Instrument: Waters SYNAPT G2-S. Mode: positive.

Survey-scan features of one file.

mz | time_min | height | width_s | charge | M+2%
281.1890 | 8.02 | 5.3e5 | 22 | 1 | -
215.1426 | 8.02 | 4.7e5 | 22 | 1 | 1
723.3510 | 8.02 | 3.8e5 | 22 | 1 | 53
373.1755 | 8.02 | 2.3e5 | 26 | 1 | 8
707.3798 | 8.02 | 1.3e5 | 19 | 1 | 10
230.2471 | 8.02 | 7.7e4 | 6 | - | -
727.3506 | 8.02 | 7.5e4 | 19 | 1 | 22
704.3343 | 8.02 | 6.6e4 | 22 | 1 | 18
159.0801 | 8.02 | 5.5e4 | 22 | 1 | -
336.1833 | 8.02 | 5.3e4 | 22 | 2 | -
229.1217 | 8.02 | 4.7e4 | 22 | 1 | -
341.2287 | 8.02 | 4.6e4 | 22 | 1 | 3
263.1787 | 8.02 | 3.7e4 | 22 | 1 | -
145.0645 | 8.02 | 3.1e4 | 22 | 1 | -
766.3085 | 8.02 | 3.1e4 | 19 | 1 | 15
203.1424 | 8.02 | 3.1e4 | 22 | 1 | -
211.1112 | 8.02 | 3.0e4 | 22 | - | -
521.3001 | 8.02 | 2.7e4 | 19 | 2 | -
169.1008 | 8.02 | 2.4e4 | 22 | - | -
657.3701 | 8.02 | 2.4e4 | 22 | 1 | 10
379.1843 | 8.02 | 2.2e4 | 32 | 1 | -
412.1549 | 8.02 | 2.2e4 | 28 | - | -
686.3237 | 8.02 | 2.0e4 | 22 | 1 | 20
721.3547 | 8.02 | 2.0e4 | 22 | - | -
191.1425 | 8.02 | 1.6e4 | 22 | 1 | -
691.4020 | 8.02 | 1.6e4 | 19 | 1 | -
782.2822 | 8.02 | 1.6e4 | 19 | 1 | 24
370.1231 | 8.02 | 1.5e4 | 26 | - | -
355.1568 | 8.02 | 1.4e4 | 24 | 1 | -
718.3498 | 8.02 | 1.2e4 | 22 | 1 | -
430.1423 | 8.02 | 1.1e4 | 26 | 1 | -
392.1435 | 8.02 | 1.1e4 | 85 | - | -
317.2838 | 8.02 | 9.9e3 | 16 | - | -
512.2949 | 8.02 | 8.4e3 | 19 | 2 | -
744.3274 | 8.02 | 8.3e3 | 22 | 1 | 28
317.0463 | 8.02 | 8.3e3 | 26 | 1 | -
578.2306 | 8.02 | 7.9e3 | 19 | 1 | -
207.1162 | 8.02 | 7.6e3 | 22 | - | -
1110.4785 | 8.02 | 7.3e3 | 16 | 1 | 96
596.2405 | 8.02 | 6.7e3 | 19 | 1 | -
